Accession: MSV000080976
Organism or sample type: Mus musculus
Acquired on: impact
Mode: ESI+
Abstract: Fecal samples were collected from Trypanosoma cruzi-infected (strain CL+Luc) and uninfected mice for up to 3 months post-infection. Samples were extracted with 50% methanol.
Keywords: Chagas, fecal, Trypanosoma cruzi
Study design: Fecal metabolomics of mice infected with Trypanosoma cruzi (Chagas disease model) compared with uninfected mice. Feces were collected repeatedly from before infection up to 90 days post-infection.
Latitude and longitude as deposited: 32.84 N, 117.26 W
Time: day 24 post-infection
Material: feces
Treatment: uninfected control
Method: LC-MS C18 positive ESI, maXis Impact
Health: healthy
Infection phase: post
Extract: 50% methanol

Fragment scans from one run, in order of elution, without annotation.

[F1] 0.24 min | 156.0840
110.0757 100
83.0653 32
93.0492 31
82.0576 15
95.0656 9
111.0769 8
81.0486 6

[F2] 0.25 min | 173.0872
70.0705 100
130.1007 26
116.0738 10
84.0860 7
113.0734 5
158.0967 5
166.0061 4
98.0643 4
86.9958 4
105.0075 3

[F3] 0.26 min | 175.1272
70.0706 100
130.1015 17
116.0749 12
113.0755 11
114.0593 4
159.0811 4
112.0905 3

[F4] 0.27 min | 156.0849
110.0752 100
83.0649 60
95.0650 52
93.0500 51
86.9975 17
105.0075 15
81.0503 12
82.0586 10
111.0601 8
111.0788 7

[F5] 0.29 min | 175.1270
70.0705 100
130.1012 31
116.0748 25
113.0748 21
98.0650 11
84.9647 7
119.0231 7
84.0852 6
118.0391 6
158.0965 5

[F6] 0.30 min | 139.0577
93.0491 100
121.0436 57
95.0646 32
81.0497 26
139.0545 20
94.0533 12
137.0491 7
66.0394 7
122.0463 7
68.0564 6

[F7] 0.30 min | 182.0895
91.0584 100
136.0798 64
119.0524 49
95.0535 43
123.0483 43
107.0541 20
162.9975 15
105.0497 13
118.0700 10
131.0223 10

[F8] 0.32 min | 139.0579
93.0490 100
121.0433 62
95.0646 21
81.0499 17
94.0540 10
137.0495 10
110.0390 6
119.0394 4
66.0389 4
122.0465 4

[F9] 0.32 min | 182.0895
91.0589 100
136.0798 84
119.0529 73
123.0478 54
95.0537 47
107.0529 13
105.0480 11
131.0226 9
149.0325 7
118.0686 7

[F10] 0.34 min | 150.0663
84.0491 100
105.0069 92
86.9971 90
128.0233 53
123.0174 35
68.9877 21
110.0125 21
100.0284 19
146.0335 18
96.9930 17

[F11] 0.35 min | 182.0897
91.0586 100
136.0794 73
119.0531 68
123.0479 51
95.0537 44
107.0535 20
105.0489 12
131.0226 6
118.0687 6
147.0479 5

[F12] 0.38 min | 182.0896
91.0588 100
136.0796 77
119.0534 65
123.0479 48
95.0532 45
107.0532 18
105.0492 10
118.0694 8
147.0480 8
77.0434 5

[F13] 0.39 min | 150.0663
84.0491 100
105.0077 93
86.9971 59
61.0165 54
128.0237 36
123.0182 31
87.0312 25
135.0333 24
146.0343 18
102.0581 18

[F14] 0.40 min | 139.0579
93.0491 100
121.0437 68
137.0495 36
81.0497 23
110.0383 20
119.0392 17
95.0658 12
94.0485 11
120.0422 5
92.0297 4

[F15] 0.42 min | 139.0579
93.0493 100
121.0439 63
137.0501 28
110.0394 21
95.0643 18
119.0389 17
139.0542 14
81.0498 8
94.0508 7
122.0464 4

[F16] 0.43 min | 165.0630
95.0538 100
123.0481 51
119.0535 49
105.0490 49
84.9643 41
77.0438 28
91.0577 25
149.0505 23
102.9753 10
119.0238 8

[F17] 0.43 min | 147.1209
84.0851 100
84.0498 96
100.1165 80
85.0930 29
91.0587 12
101.1199 10
102.0606 9
119.0524 9
61.0174 8
129.0508 6

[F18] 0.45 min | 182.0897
91.0587 100
136.0796 67
119.0531 64
123.0480 43
95.0537 43
107.0532 19
105.0489 16
118.0688 7
147.0472 7
77.0438 6

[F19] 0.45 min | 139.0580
93.0490 100
121.0435 57
137.0495 50
110.0392 30
119.0393 22
139.0544 14
95.0659 12
94.0468 8
120.0415 6
97.0451 5

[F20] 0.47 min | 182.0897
91.0588 100
136.0795 66
119.0529 61
123.0481 49
95.0536 44
107.0533 18
105.0488 14
147.0481 8
118.0693 7
92.0620 7

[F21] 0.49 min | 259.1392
84.0853 100
86.1017 60
195.1160 58
132.1061 45
213.1272 38
170.0851 20
130.0531 18
84.0493 15
168.1053 13
142.0522 12

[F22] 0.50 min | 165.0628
95.0539 100
105.0488 43
123.0479 39
91.0586 28
119.0521 20
133.0567 16
77.0432 13
84.9640 10
104.0537 9
103.0563 7

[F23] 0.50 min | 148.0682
84.0495 100
84.0858 94
86.9974 18
119.0534 17
91.0587 17
85.0896 8
123.0181 7
105.0084 7
61.0182 6
100.1178 5

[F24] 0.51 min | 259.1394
84.0855 100
86.1009 61
195.1157 55
213.1266 42
132.1061 30
168.1061 22
130.0534 17
170.0844 16
142.0549 15
131.0229 11

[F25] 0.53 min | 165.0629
95.0537 100
105.0494 67
123.0481 37
91.0589 34
119.0531 31
77.0439 19
133.0557 18
84.9645 13
159.0355 13
104.0532 12

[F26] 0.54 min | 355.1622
132.1059 100
86.1012 66
162.0586 44
87.1049 5
133.1087 5
144.0692 4
136.0786 4
110.0741 4
138.0578 4

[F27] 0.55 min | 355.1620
132.1058 100
86.1013 66
162.0584 51
110.0761 7
133.1091 6
136.0809 4
144.0683 4
87.1025 4
182.0825 3
186.0820 3

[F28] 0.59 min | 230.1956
100.0800 100
84.0856 28
196.0625 24
86.1006 20
125.0772 14
116.0755 13
184.0159 11
114.0951 10
142.0899 10
129.1078 10

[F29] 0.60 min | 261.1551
86.1010 100
132.1061 67
84.0857 49
130.0536 22
254.0566 21
195.1160 18
147.0798 16
84.0499 15
213.1278 13
215.1411 11

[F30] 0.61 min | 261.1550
86.1014 100
84.0852 53
132.1059 49
84.0487 31
254.0588 26
130.0544 19
130.0895 18
129.1052 16
195.1153 12
215.1413 10

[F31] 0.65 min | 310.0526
136.0796 100
238.0054 47
256.0158 31
219.9971 28
84.0848 20
162.0594 20
308.1998 18
254.0553 12
137.1126 10
91.0572 10

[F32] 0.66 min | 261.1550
86.1012 100
84.0858 68
254.0586 45
130.0898 27
129.1057 22
246.0893 21
148.0658 20
236.0464 20
84.0498 19
130.0552 18

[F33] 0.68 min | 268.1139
136.0657 100
152.0604 38
120.0842 14
84.0854 10
110.0754 8
150.0590 7
137.0501 7
130.0905 6
153.0461 6
221.1683 6

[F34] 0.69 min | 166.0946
120.0848 100
103.0584 76
105.0488 12
121.0879 9
91.0586 8
93.0743 6
104.0607 6
95.0538 5
77.0437 4
79.0595 4

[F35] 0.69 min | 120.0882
103.0583 100
105.0494 97
91.0588 52
77.0435 37
95.0535 28
120.0844 23
104.0611 16
102.0511 12
118.0689 7
106.0491 6

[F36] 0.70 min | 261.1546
86.1012 100
84.0851 45
130.0529 30
130.0892 21
246.0891 20
84.0482 15
148.0641 14
213.1266 13
110.0747 10
102.0594 10

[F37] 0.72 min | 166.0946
120.0849 100
103.0585 74
105.0489 11
121.0881 7
91.0589 7
93.0743 6
104.0620 6
79.0593 5
95.0540 5
77.0436 4

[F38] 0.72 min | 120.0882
103.0586 100
105.0490 74
77.0436 42
91.0587 41
95.0537 28
120.0847 17
104.0618 13
118.0699 11
102.0510 8
92.0613 5

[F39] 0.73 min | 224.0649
162.0587 100
144.0489 21
134.0636 21
116.0534 12
164.0375 9
163.0623 6
106.0694 6
178.0772 4
84.0850 4

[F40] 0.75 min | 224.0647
162.0589 100
134.0643 21
144.0486 17
116.0535 13
164.0379 8
163.0615 8
106.0689 5

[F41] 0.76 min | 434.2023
169.1009 100
201.0728 65
323.1570 45
392.1801 41
127.0906 30
416.1820 27
306.1305 24
257.2007 23
110.0749 20
272.1415 19

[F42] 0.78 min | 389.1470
120.0847 100
166.0898 67
121.0880 10
162.0590 7
167.0945 6
149.0642 5
131.0529 4

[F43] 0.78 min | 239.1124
136.0794 100
123.0478 39
162.0589 31
165.0586 27
119.0530 22
150.0580 20
91.0590 16
147.0472 15
86.1013 8
182.0840 8

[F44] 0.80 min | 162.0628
116.0540 100
89.0430 69
134.0635 60
103.0586 59
120.0850 48
162.0591 42
144.0530 33
105.0501 26
133.0564 24
107.0534 22

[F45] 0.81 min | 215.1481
116.0747 100
72.0860 54
70.0695 28
130.0713 9
84.0854 7
162.0586 7
125.0742 6
100.0797 6
117.0788 6
84.9657 6

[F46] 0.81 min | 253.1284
137.0492 100
136.0787 56
120.0839 34
165.0581 24
110.0750 19
123.0482 18
84.0858 16
149.0753 12
162.0580 12
119.0523 11

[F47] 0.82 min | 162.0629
116.0534 100
134.0638 76
89.0435 63
120.0849 58
103.0585 58
162.0590 51
144.0512 46
107.0535 37
133.0560 28
106.0690 27

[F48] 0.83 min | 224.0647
162.0588 100
134.0636 22
144.0486 18
116.0534 14
163.0621 8
164.0380 7
106.0693 4

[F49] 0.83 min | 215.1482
116.0748 100
72.0862 47
70.0698 34
117.0789 9
125.0748 8
169.0634 7
162.0575 6
84.0856 6
110.0731 5
134.0655 4

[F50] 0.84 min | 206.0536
162.0593 100
144.0500 52
134.0627 48
116.0540 35
84.0860 23
106.0680 14
107.0533 14
120.0846 11
91.0576 10
89.0435 10

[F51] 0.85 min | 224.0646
162.0587 100
134.0638 23
144.0489 20
116.0533 16
164.0382 8
163.0618 6
106.0689 4

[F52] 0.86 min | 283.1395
120.0852 100
136.0794 55
165.0588 45
146.0645 31
188.0751 25
182.0850 19
74.0660 17
123.0476 14
281.1565 12
130.0682 12

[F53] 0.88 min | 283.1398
120.0845 100
136.0791 63
146.0644 34
165.0582 30
188.0732 26
182.0830 16
123.0489 15
103.0590 15
147.0457 13
144.0835 12

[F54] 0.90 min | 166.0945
120.0847 100
103.0584 75
105.0489 11
91.0585 7
121.0878 7
93.0742 7
104.0617 6
79.0595 5
77.0437 5
95.0535 5

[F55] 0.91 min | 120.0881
103.0584 100
105.0487 74
91.0592 41
77.0438 40
95.0533 33
120.0846 18
104.0609 11
102.0511 8
118.0681 6
106.0535 5

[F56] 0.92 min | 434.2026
169.1006 100
201.0722 76
323.1595 46
127.0907 44
392.1792 42
306.1324 32
120.0846 28
240.1761 23
257.2017 22
272.1456 21

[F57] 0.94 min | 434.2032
169.1010 100
201.0719 61
323.1592 48
392.1800 47
127.0901 35
416.1805 25
257.1998 22
306.1325 21
374.1691 20
272.1432 18

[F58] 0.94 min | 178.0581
150.0579 100
132.0492 26
104.0533 13
106.0323 12
84.0861 8
110.0758 8
109.0330 7
70.0740 7
81.0405 7
151.0608 7

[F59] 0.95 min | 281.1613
120.0847 100
136.0792 23
235.1836 18
121.0876 10
165.0572 10
134.0644 9
72.0855 8
84.0846 8
103.0586 8
146.0621 8

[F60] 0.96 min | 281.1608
120.0849 100
136.0793 28
235.1831 19
151.1265 11
103.0585 9
165.0585 9
70.0709 8
123.0487 8
72.0850 7
84.0494 7

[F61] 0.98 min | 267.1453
120.0844 100
103.0579 13
130.0911 12
84.0844 11
136.0784 11
152.0602 11
123.0490 9
166.0886 9
84.0501 7
110.0771 6

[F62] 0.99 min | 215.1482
116.0746 100
70.0705 38
72.0861 30
110.0758 7
117.0767 6
125.0756 4
84.0849 4
84.9644 3

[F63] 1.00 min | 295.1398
120.0846 100
114.0705 13
130.0533 12
84.0856 11
147.1148 9
130.0896 9
103.0572 8
110.0755 6
121.0884 6
86.1024 6

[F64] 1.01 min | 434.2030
169.1007 100
201.0725 75
392.1801 44
127.0907 38
323.1588 37
306.1323 22
416.1806 20
289.1712 19
374.1685 19
257.2016 19

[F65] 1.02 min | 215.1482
116.0745 100
70.0706 35
72.0857 32
169.0645 4
125.0759 4
110.0749 4
84.0859 4

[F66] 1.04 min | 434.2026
169.1011 100
201.0722 63
392.1798 42
323.1595 36
127.0901 35
240.1726 23
272.1456 21
257.2011 20
416.1793 20
306.1329 19

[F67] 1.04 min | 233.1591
74.0651 100
86.1013 84
132.1061 40
84.0861 23
187.1489 16
142.1255 15
84.0495 12
130.0911 11
72.0873 11
110.0738 10

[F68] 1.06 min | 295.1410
120.0849 100
114.0711 13
130.0901 13
84.0858 9
84.0488 9
86.1011 8
121.0867 8
103.0582 6
147.1164 5
156.0802 5

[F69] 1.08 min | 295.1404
120.0846 100
130.0901 13
84.0854 11
114.0700 11
129.1062 11
103.0591 8
130.0530 7
84.0504 7
86.1031 6
110.0744 6

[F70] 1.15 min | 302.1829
186.0939 100
185.0854 54
221.0612 50
215.1419 35
127.0542 30
86.1007 29
107.0642 20
223.0606 18
187.0967 17
108.0722 17

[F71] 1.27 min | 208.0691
146.0636 100
128.0532 39
162.0583 22
148.0430 13
118.0690 10
144.0480 8
147.0674 7
91.0587 5
129.0517 3

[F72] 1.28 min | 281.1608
136.0796 100
116.0747 23
119.0524 20
72.0865 15
91.0581 11
165.0584 11
134.0659 10
146.0634 10
137.0842 7
188.0734 6

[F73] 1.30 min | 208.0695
146.0633 100
128.0535 44
162.0578 15
148.0428 13
118.0691 11
144.0482 7
147.0677 6
91.0583 4
129.0554 4
117.0620 4

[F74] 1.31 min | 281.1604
136.0796 100
119.0534 23
116.0751 17
91.0582 15
72.0859 11
146.0630 8
165.0576 7
137.0813 7
123.0485 6
235.1467 6

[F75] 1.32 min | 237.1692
107.0531 100
220.1350 24
120.0849 22
149.0630 13
72.0872 11
130.0887 9
136.0779 9
121.0674 8
147.1181 7
110.0763 6

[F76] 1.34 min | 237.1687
107.0530 100
120.0844 28
220.1334 18
110.0736 13
149.0637 12
105.0515 11
146.0623 9
72.0861 9
160.0424 8
144.0846 8

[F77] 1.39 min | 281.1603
136.0794 100
72.0861 20
165.0580 19
116.0743 18
119.0528 16
91.0580 14
137.0822 10
70.0714 9
182.0845 9
134.0632 7

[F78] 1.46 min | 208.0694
162.0587 100
146.0643 37
144.0481 35
148.0412 19
128.0528 18
110.0745 10
163.0625 8
116.0535 8
84.0857 7
147.0665 6

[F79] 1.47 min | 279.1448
136.0797 100
116.0745 24
119.0530 20
91.0588 17
134.0639 12
235.1480 9
107.0529 7
137.0821 6
70.0698 6
86.1021 5

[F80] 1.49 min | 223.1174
120.0846 100
103.0577 12
134.0629 10
84.0846 7
121.0884 6
166.0898 5
185.0863 5
107.0544 4
108.0726 4
130.0906 4

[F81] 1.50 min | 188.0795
118.0690 100
143.0768 92
146.0641 45
115.0580 39
144.0843 34
142.0685 30
91.0587 23
117.0634 17
170.0633 11
84.0853 10

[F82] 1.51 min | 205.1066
146.0638 100
118.0690 90
144.0843 46
143.0766 44
132.0849 28
142.0690 22
130.0693 18
170.0638 18
115.0581 17
188.0737 16

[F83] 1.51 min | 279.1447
136.0794 100
116.0747 23
119.0531 22
91.0595 14
134.0624 7
118.0888 7
137.0827 6
235.1481 5
100.0810 4
70.0690 4

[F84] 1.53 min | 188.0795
118.0691 100
143.0766 78
115.0585 40
146.0639 36
144.0838 31
142.0688 24
91.0589 18
117.0623 15
170.0639 12
116.0643 8

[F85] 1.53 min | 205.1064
146.0639 100
118.0691 92
144.0845 47
143.0766 47
132.0849 31
142.0688 23
130.0692 19
170.0636 18
115.0579 17
159.0955 17

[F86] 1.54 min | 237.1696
107.0534 100
220.1364 24
72.0861 12
108.0562 9
149.0618 7
110.0762 7
84.0855 6
121.0689 4
86.1010 3

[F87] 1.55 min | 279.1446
136.0794 100
116.0740 23
119.0531 23
91.0586 16
137.0824 9
100.0805 9
133.1091 5
110.0734 5
120.0851 5
70.0694 5

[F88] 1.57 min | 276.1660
136.0796 100
132.1055 39
116.0743 32
86.1009 25
100.0797 21
143.1225 20
119.0520 16
91.0592 16
118.0890 13
189.1277 13

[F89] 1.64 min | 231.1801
86.1004 100
72.0867 40
116.0744 22
70.0698 16
132.1071 8
69.0753 7
84.0855 7
84.0485 7
130.0913 5
159.0940 5

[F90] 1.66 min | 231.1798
86.1010 100
72.0862 32
116.0742 18
69.0731 10
70.0708 10
84.0847 8
120.0860 5
132.1045 4
87.1033 4
159.0947 4

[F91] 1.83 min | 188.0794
118.0693 100
143.0768 81
115.0584 40
146.0640 36
142.0689 27
144.0835 26
91.0587 19
117.0619 16
170.0632 11
116.0633 7

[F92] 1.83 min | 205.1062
146.0639 100
118.0691 95
143.0766 48
144.0844 46
132.0848 31
142.0689 23
130.0691 19
170.0635 18
159.0956 18
115.0582 18

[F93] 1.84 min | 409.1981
188.0738 100
146.0640 20
205.1000 18
189.0777 13
120.0841 4
159.0954 4
132.0863 3
206.1027 3
144.0845 3

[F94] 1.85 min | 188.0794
118.0692 100
143.0765 81
115.0584 36
146.0638 36
144.0837 30
142.0687 27
91.0587 20
117.0625 17
170.0635 10
116.0633 7

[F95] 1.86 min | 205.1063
146.0638 100
118.0691 97
143.0766 48
144.0844 47
132.0845 32
142.0689 24
115.0584 20
130.0690 19
170.0635 18
159.0953 18

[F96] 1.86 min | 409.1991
188.0735 100
205.0999 25
146.0634 24
189.0776 11
159.0951 5
144.0837 4

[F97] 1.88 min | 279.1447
136.0795 100
116.0746 26
119.0529 19
91.0583 15
70.0705 6
137.0826 6
120.0844 5

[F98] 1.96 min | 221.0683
186.0924 100
185.0852 81
108.0729 72
107.0643 28
187.0964 10
110.0772 9
159.0833 7
170.0780 6
109.0750 6
120.0841 6

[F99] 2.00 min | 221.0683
186.0941 100
108.0723 74
185.0859 72
107.0641 34
159.0847 10
170.0741 6
120.0839 6
110.0738 5
84.0850 5
109.0744 4

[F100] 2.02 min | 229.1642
116.0748 100
86.1011 67
70.0709 23
110.0744 10
69.0757 8
72.0872 5
175.1245 5
87.1055 4
84.0853 3

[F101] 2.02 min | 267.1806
137.0632 100
120.0848 18
250.1472 16
138.0671 10
179.0747 7
72.0862 5
166.0923 4

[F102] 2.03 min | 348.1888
189.0902 100
144.0695 61
126.0593 36
129.0690 36
132.1067 36
171.0807 32
154.0537 29
102.0580 21
217.0836 21
86.1019 18

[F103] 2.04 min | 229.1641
116.0751 100
86.1014 63
70.0709 42
69.0760 6
110.0753 6
117.0776 5
130.0886 5
84.0855 4

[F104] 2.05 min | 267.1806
137.0637 100
250.1473 13
120.0854 12
138.0671 8
179.0739 7
72.0860 5

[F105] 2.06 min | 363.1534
304.0949 100
278.1165 46
260.1064 38
86.0398 18
305.1003 18
86.0990 8
140.0752 7
84.0486 7
150.0579 6
110.0746 6

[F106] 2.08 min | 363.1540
304.0967 100
278.1158 35
260.1044 32
86.0387 11
232.1145 7
305.0966 6
276.0979 5
113.0749 5
150.0599 4
110.0741 4

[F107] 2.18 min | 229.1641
116.0745 100
86.1011 84
70.0709 25
69.0751 6
117.0772 5

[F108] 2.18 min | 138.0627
78.0386 100
79.0473 63
96.0491 45
124.0434 38
108.0498 29
80.0524 20
95.0406 14
136.0413 12
109.0573 10
94.0707 8

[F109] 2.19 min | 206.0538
178.0536 100
132.0479 92
160.0437 25
162.0598 13
118.0703 12
133.0519 8
148.0432 6
143.0782 6
179.0576 6
144.0864 5

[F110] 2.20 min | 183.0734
123.0475 100
137.0628 76
91.0591 34
97.9732 27
113.9676 22
131.9783 17
119.0515 13
138.0648 11
109.0692 10
136.9582 10

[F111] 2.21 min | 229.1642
116.0746 100
86.1011 66
70.0704 33
69.0746 8
117.0768 5
87.1035 3

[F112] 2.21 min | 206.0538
178.0532 100
132.0479 86
160.0429 25
146.0644 8
148.0432 6
104.0555 5
118.0697 5
144.0840 5
179.0569 5
162.0604 4

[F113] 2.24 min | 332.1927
159.0953 100
102.0598 46
132.0844 45
86.1009 41
130.0917 33
155.0862 32
173.0949 32
132.1058 29
170.0633 26
144.0863 19

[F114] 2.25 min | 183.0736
123.0488 100
137.0634 58
91.0582 24
97.9726 19
113.9669 17
131.9776 14
119.0528 13
124.0518 12
109.0693 11
136.9549 10

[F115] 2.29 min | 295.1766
86.1012 100
136.0791 42
147.1173 24
137.0620 19
120.0847 18
130.0897 17
165.0576 16
129.1048 15
84.0857 14
107.0534 10

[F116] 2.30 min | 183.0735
123.0478 100
137.0635 76
91.0580 25
97.9730 22
119.0539 16
109.0686 10
113.9677 10
131.9790 9
124.0510 7
138.0670 6

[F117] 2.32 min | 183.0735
123.0482 100
137.0632 73
113.9669 16
91.0587 16
119.0541 15
97.9731 13
109.0680 11
124.0523 8
138.0677 8
165.0567 7

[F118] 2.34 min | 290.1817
132.1059 100
143.1211 69
86.1006 51
74.0653 45
189.1262 33
131.0851 28
84.0864 21
110.0757 19
120.0844 15
129.1061 13
